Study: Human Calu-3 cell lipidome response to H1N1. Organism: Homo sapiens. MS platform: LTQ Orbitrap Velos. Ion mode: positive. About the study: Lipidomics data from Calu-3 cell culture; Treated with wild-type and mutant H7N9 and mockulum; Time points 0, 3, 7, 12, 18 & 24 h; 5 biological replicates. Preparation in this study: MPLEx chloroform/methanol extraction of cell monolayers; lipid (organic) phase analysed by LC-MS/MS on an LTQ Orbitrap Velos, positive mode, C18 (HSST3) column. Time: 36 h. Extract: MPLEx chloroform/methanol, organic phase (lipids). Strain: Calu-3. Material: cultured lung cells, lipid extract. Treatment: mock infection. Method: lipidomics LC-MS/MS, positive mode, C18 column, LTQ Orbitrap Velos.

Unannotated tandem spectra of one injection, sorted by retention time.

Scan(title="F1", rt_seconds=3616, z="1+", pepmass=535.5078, mz_array=[307.3367,288.9958,388.2327,211.1407,517.4351,163.0940,423.1894,357.3369,309.2594,279.2688,135.1104,205.0420,325.3972,137.1146,235.1955,233.0935,223.2744,151.1597,410.1803,121.0906,342.8271], intensity_array=[999,422,299,201,187,185,182,175,143,131,129,125,112,106,95,94,82,76,66,63,59])

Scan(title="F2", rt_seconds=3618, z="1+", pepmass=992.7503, mz_array=[974.7043,649.8692,650.8241,934.7561,933.6931,972.8346,798.7030,975.6389], intensity_array=[999,106,105,81,61,59,54,44])

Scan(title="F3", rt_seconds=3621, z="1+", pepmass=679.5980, mz_array=[662.5424,661.6774,623.5345,612.8734,567.4895,387.8064,413.3305,217.1908,175.1109,184.0316,483.2747,538.7820,357.4098,619.4480,510.4187,561.4789,341.1649,365.3641,600.6130,624.6907,253.1453,675.8228,553.9432,381.2809,649.6409,300.2082,569.8504,339.3816], intensity_array=[999,525,216,179,113,103,100,92,91,91,87,78,73,71,69,69,63,63,61,53,52,51,50,47,46,43,42,38])

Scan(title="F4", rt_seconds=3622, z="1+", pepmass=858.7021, mz_array=[184.0638,492.3580,799.6354,464.3810,760.6460,478.3429,485.5342,675.6073,717.6814,840.4501,459.6928,593.6295,594.4335,692.3857,800.3788,714.4163,185.9817,549.6842,767.4890,395.1338,518.2794,823.9803,492.9720,614.9207,471.5687,576.4831,619.7137,602.4028], intensity_array=[999,529,502,186,167,166,132,126,125,124,93,88,86,81,80,80,79,76,76,75,73,71,70,65,64,63,61,57])

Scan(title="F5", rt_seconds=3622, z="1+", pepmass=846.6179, mz_array=[787.6415,661.6320,828.5764,723.5135,748.5736,838.0343,788.6907], intensity_array=[999,100,60,47,41,34,31])

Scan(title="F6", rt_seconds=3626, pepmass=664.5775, mz_array=[608.5392,646.6732,309.2224,598.8657,496.1351,642.0061,657.0746,639.0297,552.6205], intensity_array=[999,553,168,135,130,112,90,88,80])

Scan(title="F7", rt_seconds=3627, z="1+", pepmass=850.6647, mz_array=[183.9973,709.6372,791.5905,667.6937,752.7997,792.7562], intensity_array=[999,172,128,103,66,31])

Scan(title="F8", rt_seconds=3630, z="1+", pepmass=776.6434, mz_array=[183.9879,185.0298,185.9985], intensity_array=[999,295,118])

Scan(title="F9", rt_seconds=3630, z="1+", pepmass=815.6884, mz_array=[183.9897,797.7694,185.0108,756.5897,186.0840], intensity_array=[999,261,230,71,66])

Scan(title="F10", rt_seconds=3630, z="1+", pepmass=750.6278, mz_array=[184.0477,185.0728,653.5656,627.7204,186.0671,626.7764,733.8062], intensity_array=[999,256,240,164,146,82,61])

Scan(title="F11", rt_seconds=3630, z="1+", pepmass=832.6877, mz_array=[184.0729,185.0765,434.6653,473.1940,751.4723], intensity_array=[999,59,33,32,30])

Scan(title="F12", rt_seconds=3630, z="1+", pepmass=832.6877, mz_array=[472.3644,446.2598,184.0424,803.5724,814.8125,823.7471,773.5900,387.3347,492.3766,355.0607,361.3383,776.5259,772.6079,630.7900,490.5725,789.7581,801.0470,267.1199,774.9462,649.6135,691.5966,186.1279,185.1915], intensity_array=[999,805,462,274,272,261,227,99,95,71,65,54,52,48,47,45,45,45,40,37,37,34,30])

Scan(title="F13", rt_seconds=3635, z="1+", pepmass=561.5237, mz_array=[543.4732,219.1920,544.6188,137.0534,308.3066,247.2632,233.2532,279.2914,122.1569,365.1565,445.0870,123.1435,311.1364,555.4075,207.2306,151.1317,295.3452], intensity_array=[999,646,623,587,562,533,522,508,487,428,422,309,278,276,256,227,141])

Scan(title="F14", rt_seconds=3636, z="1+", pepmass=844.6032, mz_array=[788.4149,785.5323,504.4671,564.1653,746.8101,814.0259,505.3194,611.4169,782.5659,659.6448,371.3251,478.4269,588.6819,452.3236,468.3375,591.4905,721.8906,581.4795,818.7726,493.4954], intensity_array=[999,228,149,130,92,86,85,85,80,75,71,68,57,47,46,46,43,41,36,30])

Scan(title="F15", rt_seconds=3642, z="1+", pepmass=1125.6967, mz_array=[955.5627,1011.7039,899.4561,1067.8914,1067.0175,956.1694,592.5922,1047.5966,984.7717], intensity_array=[999,926,416,284,85,59,47,40,31])

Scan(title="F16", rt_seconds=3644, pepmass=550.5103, mz_array=[107.0492,184.0735,149.0594,108.0529,150.0628,550.5042,95.0863,294.1831,221.0838,383.9955,212.7628], intensity_array=[999,657,652,503,332,330,270,269,265,205,196])

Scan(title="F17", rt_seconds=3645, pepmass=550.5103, mz_array=[495.2216,494.4539,220.1030,473.6686], intensity_array=[999,49,44,43])

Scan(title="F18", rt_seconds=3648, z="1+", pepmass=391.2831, mz_array=[149.0232,294.3154,167.0338,293.3036,391.2823], intensity_array=[999,377,63,56,42])

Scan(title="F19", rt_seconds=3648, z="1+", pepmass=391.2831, mz_array=[294.3297,293.1257,373.3629,123.0583,299.2697,113.0069,295.2564,317.3008,205.2495,376.2140,109.0405,131.0169,201.0774], intensity_array=[999,102,101,65,57,52,49,48,41,41,38,36,34])

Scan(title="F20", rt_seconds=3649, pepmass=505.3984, mz_array=[108.0444,429.9923,445.0907,127.1031,164.8544,430.1293,337.2390], intensity_array=[999,299,286,279,273,272,229])

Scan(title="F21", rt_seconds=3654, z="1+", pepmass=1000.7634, mz_array=[982.8716,658.1150,676.7604,658.8317,392.3419,942.5388,646.8595,837.7584,978.0321,656.5973,768.7147,838.8369,879.5554,716.6959,926.8140,937.9604,967.9130,837.0966,564.6220,935.6637,632.5850,271.2277,674.8705,634.1387,867.7563,694.3787,478.8159,913.6384], intensity_array=[999,804,780,737,438,397,326,281,256,245,229,222,201,198,188,177,172,166,156,142,139,126,124,123,121,120,119,110])

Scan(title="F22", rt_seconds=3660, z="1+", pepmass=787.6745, mz_array=[731.3132,663.5394,503.1533,675.2345,641.7158,770.0709,184.1071,761.1803,592.1522,762.1417,725.4944,506.2845,757.8386,744.6691,732.4813,184.9356,718.0557,756.8420,689.6030], intensity_array=[999,605,540,420,396,373,318,203,193,166,162,93,91,77,72,64,64,59,58])

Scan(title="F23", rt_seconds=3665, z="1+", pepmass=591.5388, mz_array=[517.4142,326.2018,578.8092,225.2252,239.2290,571.1697,251.2977,217.0350,132.9977,265.3272,513.3408,480.9244,356.9683], intensity_array=[999,998,981,949,879,838,806,704,640,616,556,409,135])

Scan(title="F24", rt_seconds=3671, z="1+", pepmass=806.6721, mz_array=[264.2683,184.0731,387.2895,278.2842,282.2784,146.9813,252.2697,322.3456,420.3231,763.5568,361.2737,492.3834,164.0084,185.0761,266.2848,95.0857,119.0857,120.9659,628.6389,121.1010,446.3404,296.2940,91.0540,93.0699,665.5666,135.1176,359.2557], intensity_array=[999,489,428,364,108,87,85,84,83,78,75,70,67,55,54,52,49,48,43,43,41,40,40,37,37,36,35])

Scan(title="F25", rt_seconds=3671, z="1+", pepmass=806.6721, mz_array=[626.7792,763.6964,747.6068,264.2599,644.6766,420.3235,788.5848,492.4767,591.7554,628.7108,682.7410,777.3521,278.2790,623.5663,762.6423,464.3745,776.6284,465.4244,446.3543,184.1603,664.6199,643.3600,614.7142,789.5905,414.2508,448.4309,359.3397,387.3961], intensity_array=[999,490,290,285,267,211,154,131,112,112,106,106,98,73,66,57,55,53,49,47,47,43,41,41,40,40,36,32])

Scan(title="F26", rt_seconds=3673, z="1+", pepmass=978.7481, mz_array=[960.6882,796.6927,634.8167,961.4178,725.5948,633.6902,855.5505,636.6656,653.7172,962.4161,794.6899,892.0900,535.3579,570.4229,517.3967,955.1169,374.1579,490.4553,744.2579,860.7592,920.6681,282.2563,575.4933,605.5862,402.3149,637.7167,697.7858,851.9846], intensity_array=[999,441,200,177,160,136,135,109,104,99,92,61,58,57,57,55,53,52,50,49,49,48,47,46,46,39,35,33])

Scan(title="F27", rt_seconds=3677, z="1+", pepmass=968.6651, mz_array=[950.0594,909.7643,938.8146,950.8789,954.2761,844.9038,812.1207,353.1104,751.0935,779.6613,923.0273,836.7596,932.8977,656.4740,626.7001,644.8307,911.5129,417.4059,607.8224,335.0483,906.0039,315.1750,785.6470,951.9722,716.4709,699.8484,412.2592,766.0156], intensity_array=[999,413,371,348,230,213,195,191,187,184,174,168,166,162,155,147,123,116,112,108,96,95,90,83,81,69,57,44])

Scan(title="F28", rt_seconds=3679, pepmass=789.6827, mz_array=[184.0764,789.6893,665.6869,185.0071,644.9440,505.2748,643.7092,580.5656,772.1484,197.9458,582.3273,736.0149], intensity_array=[999,606,197,187,115,99,91,85,56,47,43,31])

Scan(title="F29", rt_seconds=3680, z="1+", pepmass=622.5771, mz_array=[604.6846,271.9780,530.5264,562.5342,586.3738,489.0049,576.3694,305.2335,565.7315,574.6331,516.0785,284.2455,135.1172,256.1822], intensity_array=[999,67,66,58,52,47,43,43,42,41,37,36,34,34])

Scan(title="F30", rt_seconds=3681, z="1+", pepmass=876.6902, mz_array=[184.0301,693.6924,817.7637,858.7216,492.5605,638.6290,816.6743,465.3536,469.8539,567.3583,656.7185,818.7223,735.8796,753.4609,779.8944,830.6555,185.0133,695.5609,572.5552,847.7468,821.8052,778.9023,637.1862,589.7274,592.7679,518.4595,537.4891,446.2990], intensity_array=[999,367,308,122,113,100,83,81,80,79,78,77,67,62,60,57,55,53,53,48,47,46,46,45,44,40,38,38])

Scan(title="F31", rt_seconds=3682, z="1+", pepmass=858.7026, mz_array=[606.1865,184.0358,563.1757,578.0655,799.6624,492.4313,602.0354,465.4590,532.9518,490.3527,840.4730,594.5465,796.2567,849.6846,593.7567,735.5708,543.5021,651.4503,576.6195,493.4011], intensity_array=[999,616,473,210,198,167,122,108,97,95,86,86,74,67,55,54,54,49,49,47])

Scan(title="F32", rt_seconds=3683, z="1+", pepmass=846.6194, mz_array=[184.0730,787.5606,705.5789,146.9817,663.5677,164.0083,120.9662,185.0766,641.5875,186.0777,683.5978,661.6081,397.3671,387.2893,803.5555], intensity_array=[999,448,411,369,284,169,120,118,108,102,94,85,59,44,37])

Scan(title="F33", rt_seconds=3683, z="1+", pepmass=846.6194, mz_array=[787.6660,705.6672,803.7227,723.5787,829.5983,183.9834,818.7477,663.4669], intensity_array=[999,213,173,61,60,40,40,32])

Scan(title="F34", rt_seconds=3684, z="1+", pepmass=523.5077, mz_array=[453.4518,267.1388,125.0991,225.1458,169.1140,295.3543,464.5457,141.1861,277.3130,123.0815], intensity_array=[999,809,778,721,624,558,487,391,315,278])

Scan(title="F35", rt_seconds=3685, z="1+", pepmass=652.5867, mz_array=[634.6431,267.2542,328.2724,622.7567,279.1059,597.5414,636.0796], intensity_array=[999,184,153,85,79,55,54])

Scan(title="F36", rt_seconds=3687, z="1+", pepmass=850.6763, mz_array=[184.0095,709.6823,791.6801,667.6031,807.6906], intensity_array=[999,719,201,52,31])

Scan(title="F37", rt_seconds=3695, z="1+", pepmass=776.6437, mz_array=[183.9874,185.0560,186.0487], intensity_array=[999,266,108])

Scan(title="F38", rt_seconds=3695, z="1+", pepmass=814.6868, mz_array=[183.9960,634.7161,632.6885,633.6487,755.6863,651.7325,796.7452,652.6809,631.7451,185.0197,636.7752,814.6941,650.6831,504.5107], intensity_array=[999,408,226,222,144,144,137,106,94,75,68,59,53,34])

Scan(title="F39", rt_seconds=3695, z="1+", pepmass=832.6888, mz_array=[474.4551,184.0289,446.3198,647.6292,814.7050,774.7295,773.5955,472.3820,789.6967,691.6600,359.2431,387.3564,630.8632,355.1074,772.8279,823.6412,645.5598,464.3799,664.6375,648.6403,797.4447,561.5116,708.8569,185.0409,805.7809,361.1918,492.3426,493.5226], intensity_array=[999,758,644,575,460,268,207,184,160,151,137,121,118,103,101,79,77,72,62,57,57,56,53,52,51,50,50,43])

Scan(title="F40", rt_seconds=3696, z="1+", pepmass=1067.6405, mz_array=[955.5188,899.4553,843.3928,1011.5868,787.3311,390.0370,754.4189,631.6088,164.8131,723.6631,394.2711,133.0343,239.9687,881.1633,180.0177,229.9163,133.8535,609.0844,241.0356,267.8540,440.8232,126.1217,171.8333], intensity_array=[999,957,806,198,148,57,49,47,40,39,39,39,38,37,36,35,34,34,34,34,33,32,31])

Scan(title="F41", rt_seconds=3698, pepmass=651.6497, mz_array=[265.2717,266.2754,264.2675,633.6207,327.3367,282.2788,253.2741,281.9912,598.7858,582.6302,146.8250,635.7876,160.0023,502.5540,124.0770,135.8199], intensity_array=[999,571,403,319,289,206,185,149,139,138,138,129,128,125,120,114])

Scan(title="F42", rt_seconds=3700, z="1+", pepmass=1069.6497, mz_array=[1013.6748,1012.7637,957.6931,956.6489], intensity_array=[999,156,143,50])

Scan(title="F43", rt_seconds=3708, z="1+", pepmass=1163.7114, mz_array=[677.7664,1001.8899,676.8109,1145.8711,1145.0464,658.8754,659.8488,804.1719,1103.8954,646.9119,532.0355,1106.5054,920.8578,1029.7200,839.8792,690.4396,1044.2972,881.2466,404.0219,1146.6927,710.5776,1067.9707,1021.9167,1104.6229,383.4531,1144.1655,879.8910,709.8071], intensity_array=[999,612,470,440,433,394,371,328,328,257,209,203,194,187,184,178,176,156,156,154,149,145,144,144,144,143,135,133])

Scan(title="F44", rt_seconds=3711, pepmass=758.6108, mz_array=[184.0064,392.2798,391.4588,747.2633,612.7903,541.6872,730.8092,635.7761,461.3058,463.2247,691.5317], intensity_array=[999,163,114,94,90,68,61,58,42,38,35])

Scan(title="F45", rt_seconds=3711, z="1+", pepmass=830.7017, mz_array=[787.6588,184.0916,689.7346,645.5917,707.7194,442.3632,492.3947,812.9617,186.0524,768.0438,509.2088,414.2282,784.8838,579.7806,460.4372,385.3418,706.6613,185.0561,788.6302,520.6032,470.3582,794.7729], intensity_array=[999,452,204,122,115,114,106,82,51,48,45,45,44,41,41,36,35,34,33,33,32,32])

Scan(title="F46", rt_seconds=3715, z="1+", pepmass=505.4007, mz_array=[445.2198,446.3246,447.3894,462.2648,253.1084,495.1375,282.9367,488.3788,221.9274,407.2967,410.3052,415.1618,394.0990,316.1552,188.8561,153.0531], intensity_array=[999,683,594,491,437,412,315,305,295,189,171,165,162,137,123,102])

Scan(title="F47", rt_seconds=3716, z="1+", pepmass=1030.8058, mz_array=[723.6357,725.5808,428.2845,426.2986,1013.1460,971.6742,721.5144,970.7603,974.7893,1012.0028,722.7402,749.6141,447.5032,430.3657,928.7980,995.0219,390.0352,625.5054,821.1194,573.6138,829.8644,471.3582,493.3703,442.0932,872.6876,907.5677,969.6724,547.7698], intensity_array=[999,836,370,363,338,294,239,234,195,188,175,165,146,141,129,122,103,103,97,92,91,87,86,85,84,83,81,79])

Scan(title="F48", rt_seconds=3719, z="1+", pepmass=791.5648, mz_array=[183.9692,322.3295,667.6733,732.6235,185.0933,762.4491,645.7958,294.3262,349.4288,591.3638,606.5931,265.2123,549.6666,324.3932,783.4644,186.1554,693.8999,734.3149,617.8014,339.3497,691.5175,363.2681,666.5704,782.8616,773.9041,490.2333,540.3995], intensity_array=[999,438,397,219,186,169,139,88,78,72,63,61,55,43,38,38,38,37,37,35,35,34,33,32,31,30,30])

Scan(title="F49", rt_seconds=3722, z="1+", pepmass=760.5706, mz_array=[184.0165,393.3289,392.3307,394.2794,365.2635,742.6245,364.2722,368.3339,366.2897,369.3597,367.3204,396.3664,397.3199,619.6958,395.3857,447.3940], intensity_array=[999,585,360,318,254,250,210,156,123,90,88,85,67,55,37,31])

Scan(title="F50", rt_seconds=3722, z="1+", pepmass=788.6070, mz_array=[184.0869,732.4421,755.7957,399.3368,642.7084,761.0529,166.1901,676.2958], intensity_array=[999,358,109,79,65,60,57,39])

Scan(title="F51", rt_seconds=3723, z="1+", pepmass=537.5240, mz_array=[519.5378,411.4044,511.2012,481.3045,355.3988,323.4007,533.1322,477.4664,407.2429,241.1264,256.0469,453.4812,341.2784,365.2870,403.4507,228.2457,257.2464,281.2454,526.0698,216.1323,310.8246,229.2472,467.3144,175.0440], intensity_array=[999,423,329,299,265,210,185,142,135,129,129,120,116,110,103,82,67,59,58,56,56,54,43,43])
